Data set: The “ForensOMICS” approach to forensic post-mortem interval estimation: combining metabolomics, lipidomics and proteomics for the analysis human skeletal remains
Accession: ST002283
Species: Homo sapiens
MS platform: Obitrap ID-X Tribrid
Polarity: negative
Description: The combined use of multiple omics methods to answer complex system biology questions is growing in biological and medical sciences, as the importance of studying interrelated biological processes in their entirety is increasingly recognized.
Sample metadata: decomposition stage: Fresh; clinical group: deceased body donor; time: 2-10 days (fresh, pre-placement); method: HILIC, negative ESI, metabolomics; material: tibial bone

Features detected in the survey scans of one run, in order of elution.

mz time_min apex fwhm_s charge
841.572 7.62 4.0e4 10 -
721.410 7.62 3.7e4 9 -
369.084 7.62 2.9e4 27 -
495.361 7.63 3.5e4 24 -
1039.701 7.64 3.5e4 12 -
369.157 7.65 1.3e5 314 -
801.547 7.65 1.0e5 4 1
921.627 7.65 1.0e5 5 1
483.326 7.65 9.9e4 31 -
807.559 7.65 9.5e4 5 1
772.375 7.65 7.0e4 12 -
809.572 7.65 6.3e4 6 1
897.565 7.65 6.1e4 7 -
915.652 7.65 5.4e4 11 1
793.543 7.65 4.1e4 5 -
1017.683 7.65 3.9e4 5 -
811.590 7.65 3.9e4 5 -
709.361 7.65 3.7e4 13 -
919.599 7.65 3.5e4 11 -
578.867 7.65 3.2e4 14 -
927.671 7.65 3.1e4 5 -
1021.712 7.65 3.1e4 7 -
766.537 7.66 5.7e4 4 1
865.582 7.66 5.0e4 5 -
1041.775 7.66 4.9e4 15 1
861.605 7.66 4.8e4 7 1
755.543 7.66 4.3e4 5 -
783.577 7.66 4.2e4 18 -
1093.865 7.66 3.9e4 4 -
631.345 7.66 3.6e4 29 -
716.521 7.66 3.5e4 5 -
891.548 7.66 3.3e4 3 -
960.675 7.66 3.3e4 16 -
799.569 7.66 3.2e4 5 -
798.572 7.67 3.8e4 5 -
797.567 7.67 3.8e4 5 -
960.543 7.67 3.2e4 6 -
844.413 7.67 3.0e4 11 -
966.561 7.68 6.0e4 6 1
820.559 7.68 4.7e4 6 1
757.560 7.68 4.3e4 8 -
653.478 7.68 4.2e4 7 -
819.555 7.68 4.0e4 5 -
822.652 7.68 3.7e4 11 -
640.838 7.68 3.7e4 10 -
875.617 7.68 3.4e4 10 1
899.624 7.68 3.2e4 6 -
976.712 7.68 3.2e4 12 -
833.575 7.69 1.3e5 6 1
808.600 7.69 1.2e5 7 -
955.719 7.69 1.1e5 13 1
933.701 7.69 5.9e4 20 -
570.464 7.69 4.5e4 3 -
590.489 7.69 4.1e4 3 -
605.334 7.69 4.0e4 11 -
762.455 7.69 3.9e4 15 -
1043.698 7.69 3.9e4 15 -
865.674 7.69 3.6e4 6 -
759.522 7.69 3.4e4 45 -
520.390 7.69 3.1e4 8 -
580.493 7.70 1.3e5 6 1
625.550 7.70 5.7e4 4 -
1031.695 7.70 4.7e4 6 -
742.536 7.70 3.2e4 3 -
959.717 7.71 5.8e4 21 -
901.635 7.71 5.5e4 5 -
994.759 7.71 5.2e4 21 -
885.671 7.71 4.1e4 7 -
978.715 7.71 4.1e4 3 -
923.581 7.71 3.9e4 3 -
808.634 7.71 3.8e4 6 -
1068.796 7.71 3.7e4 22 -
833.649 7.72 1.5e5 6 1
970.702 7.72 9.8e4 17 -
941.667 7.72 9.5e4 7 1
582.680 7.72 8.7e4 6 -
588.895 7.72 7.3e4 47 -
712.836 7.72 6.8e4 3 -
621.471 7.72 6.1e4 3 -
780.824 7.72 4.9e4 5 -
1044.700 7.72 4.3e4 17 -
722.564 7.72 3.4e4 3 -
750.577 7.72 3.2e4 2 -
718.483 7.73 1.4e5 6 1
587.519 7.73 7.9e4 5 -
579.547 7.73 7.4e4 5 -
1137.006 7.73 5.2e4 6 -
960.720 7.73 4.2e4 9 -
384.873 7.73 3.2e4 9 -
950.738 7.73 3.0e4 7 -
640.467 7.74 1.1e5 5 -
682.505 7.74 2.9e4 3 -
694.491 7.75 1.4e5 7 1
700.492 7.75 1.1e5 6 -
690.532 7.75 1.0e5 6 -
650.866 7.75 7.9e4 46 -
1082.000 7.75 7.5e4 6 1
785.590 7.75 7.0e4 8 1
620.536 7.75 6.6e4 5 -
608.503 7.75 6.2e4 4 -
661.399 7.75 3.7e4 11 -
583.684 7.75 3.1e4 4 -
642.466 7.76 5.0e4 5 -
790.403 7.76 4.1e4 13 -
610.503 7.76 3.7e4 6 -
611.381 7.76 3.5e4 25 -
772.592 7.77 1.3e5 5 -
520.908 7.77 1.2e5 47 -
734.522 7.77 6.0e4 6 -
656.883 7.77 4.4e4 18 -
840.566 7.77 4.3e4 12 -
981.571 7.77 4.3e4 5 -
641.471 7.77 3.6e4 5 -
376.902 7.77 3.3e4 4 -
969.698 7.78 1.5e5 22 -
679.495 7.78 6.5e4 10 1
708.453 7.78 5.8e4 6 -
897.565 7.78 5.4e4 5 -
767.579 7.78 5.1e4 5 -
599.327 7.78 4.9e4 75 -
889.671 7.78 4.5e4 4 -
612.518 7.78 3.8e4 4 -
936.720 7.78 3.0e4 9 -
717.584 7.79 4.0e4 5 -
824.590 7.79 3.8e4 6 -
919.705 7.80 6.6e4 25 -
913.586 7.81 7.5e4 6 1
908.569 7.81 3.3e4 3 -
730.328 7.81 3.1e4 10 -
1047.729 7.81 3.0e4 5 -
742.537 7.82 6.3e4 4 -
915.690 7.82 6.1e4 5 1
1025.782 7.82 4.0e4 12 -
850.607 7.82 3.7e4 8 -
1052.801 7.82 3.6e4 18 1
612.387 7.82 3.4e4 8 -
814.624 7.82 3.2e4 4 -
773.376 7.82 3.1e4 10 -
899.623 7.82 3.1e4 2 -
484.328 7.82 3.0e4 10 -
912.681 7.83 5.7e4 16 -
823.586 7.83 5.1e4 6 -
798.424 7.83 3.4e4 6 -
861.606 7.84 1.2e5 7 1
821.647 7.84 7.5e4 15 -
923.581 7.84 7.4e4 5 1
935.717 7.84 6.4e4 9 -
647.535 7.84 6.0e4 5 1
720.408 7.84 5.9e4 7 -
633.342 7.84 5.1e4 10 1
676.391 7.84 4.7e4 8 -
631.345 7.84 4.1e4 9 -
1119.880 7.84 4.0e4 5 -
844.413 7.84 3.4e4 8 -
601.376 7.84 3.1e4 18 -
841.566 7.84 3.1e4 7 -
912.602 7.84 3.1e4 8 -
709.560 7.85 1.2e5 6 -
723.575 7.85 9.0e4 5 1
721.560 7.85 8.9e4 6 1
644.380 7.85 6.2e4 65 -
772.374 7.85 5.6e4 8 -
811.592 7.85 5.4e4 6 1
466.301 7.85 4.9e4 11 -
792.571 7.85 3.7e4 6 -
701.510 7.85 3.0e4 18 -
769.581 7.85 3.0e4 6 -
967.683 7.86 1.1e5 6 1
762.562 7.86 8.7e4 6 -
439.282 7.86 5.8e4 8 1
809.648 7.86 4.0e4 5 -
719.565 7.86 3.3e4 5 -
483.326 7.87 9.2e4 8 -
911.678 7.87 8.1e4 23 -
708.612 7.87 6.5e4 6 1
394.261 7.88 1.3e5 32 -
815.626 7.88 9.0e4 5 -
675.388 7.88 7.2e4 10 -
504.863 7.88 6.6e4 39 -
710.563 7.88 5.8e4 5 -
920.704 7.88 4.6e4 14 -
597.427 7.88 3.5e4 4 -
797.398 7.88 3.2e4 9 -
938.696 7.89 1.3e5 36 -
889.637 7.89 1.3e5 5 1
607.456 7.89 1.0e5 5 1
829.641 7.89 7.9e4 5 -
747.574 7.89 7.6e4 5 -
808.628 7.89 4.4e4 6 -
983.717 7.89 2.9e4 6 -
749.590 7.90 1.3e5 6 1
849.606 7.90 5.1e4 5 -
818.586 7.90 4.2e4 6 -
640.837 7.90 3.4e4 16 -
1061.709 7.90 3.1e4 12 -
857.598 7.91 8.0e4 5 1
705.510 7.91 5.7e4 5 1
572.850 7.91 5.3e4 36 -
835.662 7.91 5.2e4 6 -
788.576 7.91 4.5e4 7 -
851.620 7.91 2.9e4 8 -
545.455 7.92 1.4e5 5 1
954.688 7.92 1.4e5 15 1
781.579 7.92 1.2e5 5 1
678.493 7.92 8.8e4 5 -
875.621 7.92 7.5e4 8 1
442.892 7.92 6.4e4 32 -
836.665 7.92 4.8e4 5 -
830.644 7.92 4.3e4 8 -
661.502 7.92 4.3e4 7 -
1099.684 7.93 6.7e4 8 1
906.631 7.93 4.3e4 7 -
803.563 7.94 6.9e4 5 1
780.823 7.94 3.1e4 29 -
604.456 7.95 1.3e5 5 1
356.279 7.95 8.7e4 5 1
833.648 7.95 7.4e4 8 1
623.451 7.95 3.4e4 10 1
943.723 7.95 3.4e4 12 -
359.261 7.95 3.2e4 24 -
760.578 7.95 3.0e4 14 -
634.539 7.95 2.9e4 13 -
1125.701 7.97 1.1e5 13 1
895.684 7.97 9.1e4 11 1
803.627 7.97 3.9e4 15 1
1047.684 7.98 5.6e4 12 1
1124.726 7.98 4.8e4 5 -
909.628 7.98 4.8e4 5 -
531.440 7.98 4.2e4 5 1
822.651 7.98 4.0e4 17 -
1115.670 7.98 3.6e4 14 -
819.623 7.99 5.6e4 6 -
832.564 7.99 4.7e4 11 -
695.544 8.01 6.2e4 5 1
709.361 8.01 4.0e4 29 -
653.534 8.01 3.7e4 3 1
637.321 8.01 3.2e4 30 -
815.626 8.01 1.2e5 6 1
820.627 8.01 3.1e4 5 -
847.663 8.02 1.2e5 6 1
586.495 8.02 8.4e4 5 -
752.409 8.02 3.4e4 34 -
709.560 8.03 6.2e4 5 -
471.382 8.03 5.5e4 5 -
858.579 8.03 4.9e4 8 1
1176.758 8.04 5.4e4 6 1
769.544 8.04 3.8e4 3 -
916.654 8.04 3.6e4 8 -
730.328 8.04 3.2e4 14 -
416.282 8.05 8.7e4 49 -
538.518 8.05 6.5e4 3 1
696.505 8.05 4.5e4 4 -
880.613 8.05 4.3e4 14 -
650.501 8.05 3.3e4 3 -
625.449 8.05 3.1e4 11 -
913.603 8.05 3.0e4 7 -
678.532 8.06 8.0e4 4 -
571.495 8.06 7.7e4 5 -
739.535 8.06 5.3e4 10 -
722.563 8.06 5.0e4 3 -
1150.742 8.06 4.8e4 6 1
877.552 8.06 4.6e4 16 -
874.610 8.06 4.5e4 23 -
783.565 8.06 4.4e4 6 -
1103.704 8.06 4.3e4 8 1
832.700 8.06 3.6e4 4 -
377.243 8.06 3.6e4 70 -
879.613 8.06 3.5e4 17 -
695.501 8.06 3.5e4 5 -
395.264 8.06 3.4e4 22 -
935.720 8.06 3.3e4 9 -
559.306 8.06 3.1e4 23 -
843.594 8.06 3.0e4 13 -
855.655 8.06 3.0e4 7 -
597.501 8.06 2.9e4 4 -
781.578 8.07 9.5e4 5 1
679.548 8.07 7.1e4 6 -
1019.700 8.07 5.9e4 29 1
488.322 8.07 3.4e4 10 -
801.622 8.08 1.0e5 7 1
769.580 8.08 3.9e4 5 -
795.559 8.09 1.1e5 5 1
809.575 8.09 1.0e5 6 1
368.245 8.09 7.4e4 41 -
598.514 8.09 6.1e4 5 -
750.542 8.09 4.7e4 4 1
628.549 8.09 4.5e4 7 1
976.674 8.09 4.3e4 17 -
581.432 8.10 6.4e4 3 -
816.609 8.10 5.2e4 6 -
915.651 8.10 4.2e4 10 -
608.454 8.10 3.1e4 6 -
936.680 8.11 1.0e5 18 -
482.331 8.11 7.9e4 21 -
591.461 8.11 7.8e4 4 -
933.660 8.11 6.9e4 26 -
680.552 8.11 3.7e4 4 -
789.474 8.11 3.5e4 13 -
882.621 8.11 3.4e4 6 -
495.361 8.11 3.2e4 22 -
710.363 8.11 3.1e4 7 -
1045.713 8.12 9.6e4 21 -
807.593 8.12 7.1e4 3 -
829.579 8.12 6.7e4 6 1
1039.740 8.12 5.2e4 20 1
370.242 8.12 3.2e4 20 -
1041.718 8.13 1.4e5 17 -
700.527 8.13 3.8e4 4 -
835.662 8.14 4.6e4 3 -
578.866 8.14 4.1e4 14 -
1043.720 8.14 3.9e4 12 -
762.455 8.14 3.7e4 22 1
1025.691 8.14 3.2e4 15 -
483.326 8.15 9.3e4 20 -
1191.277 8.15 9.1e4 4 1
817.578 8.15 8.7e4 5 1
920.696 8.15 7.1e4 16 -
813.622 8.15 6.3e4 12 1
517.298 8.15 6.1e4 25 -
412.121 8.15 5.7e4 8 -
909.661 8.15 5.0e4 16 1
706.597 8.15 4.9e4 7 -
1109.704 8.15 4.7e4 9 1
727.388 8.15 4.0e4 29 -
916.695 8.15 3.1e4 5 -
755.351 8.15 3.0e4 24 -
1163.258 8.16 8.3e4 5 1
1190.276 8.16 7.4e4 5 -
436.875 8.16 6.9e4 13 -
1002.691 8.16 4.9e4 16 -
605.334 8.16 3.5e4 18 -
424.909 8.16 3.1e4 12 -
638.831 8.16 3.0e4 8 -
951.666 8.17 3.5e4 20 -
969.743 8.17 3.3e4 15 -
811.589 8.18 8.6e4 7 1
690.532 8.18 3.0e4 3 -
712.836 8.19 5.1e4 11 -
873.644 8.19 3.8e4 3 -
722.405 8.19 3.7e4 15 -
662.502 8.19 3.3e4 3 -
582.878 8.19 1.3e5 47 -
919.687 8.19 1.1e5 16 -
610.539 8.19 9.8e4 10 1
576.861 8.19 8.9e4 46 -
635.535 8.19 8.8e4 5 1
960.679 8.19 8.1e4 17 -
721.561 8.19 8.0e4 5 1
977.732 8.19 7.0e4 11 -
644.849 8.19 6.7e4 46 -
510.879 8.19 6.4e4 20 -
439.282 8.19 5.8e4 15 -
934.663 8.19 5.1e4 18 -
626.534 8.19 4.1e4 5 -
881.630 8.19 4.0e4 13 -
919.597 8.19 4.0e4 9 -
721.410 8.19 4.0e4 22 -
484.328 8.19 3.0e4 19 -
498.914 8.19 2.9e4 7 -
1001.688 8.20 6.7e4 15 -
374.905 8.20 6.1e4 43 -
903.652 8.20 5.0e4 9 -
975.672 8.20 4.9e4 9 -
854.598 8.20 4.8e4 7 1
828.582 8.20 3.7e4 6 -
640.837 8.20 3.7e4 13 -
985.694 8.21 1.5e5 18 1
941.708 8.21 9.2e4 9 1
1042.721 8.21 8.7e4 13 -
723.576 8.22 1.2e5 5 -
959.677 8.22 1.2e5 18 -
827.579 8.22 4.3e4 7 -
719.577 8.22 3.4e4 6 -
411.268 8.22 3.2e4 22 -
370.885 8.22 3.2e4 26 -
396.889 8.22 3.0e4 40 -
801.622 8.23 9.0e4 6 -
368.888 8.23 7.5e4 46 -
463.326 8.23 5.6e4 30 -
574.495 8.24 6.0e4 5 1
1071.730 8.24 3.5e4 27 -
831.560 8.25 5.9e4 15 -
967.683 8.25 5.2e4 20 -
673.392 8.25 4.5e4 13 -
984.720 8.25 3.9e4 3 -
377.299 8.25 3.6e4 48 -
708.824 8.25 2.9e4 14 -
815.637 8.26 1.4e5 7 1
609.344 8.26 1.1e5 5 1
709.560 8.26 9.4e4 5 -
874.572 8.26 8.9e4 4 1
560.347 8.26 7.9e4 32 -
817.578 8.26 7.7e4 6 1
892.654 8.26 6.7e4 5 -
1027.703 8.26 5.7e4 43 -
622.539 8.26 5.6e4 7 1
1082.694 8.26 5.3e4 5 -
649.371 8.26 5.2e4 15 -
726.542 8.26 4.6e4 5 -
1034.605 8.26 4.0e4 5 -
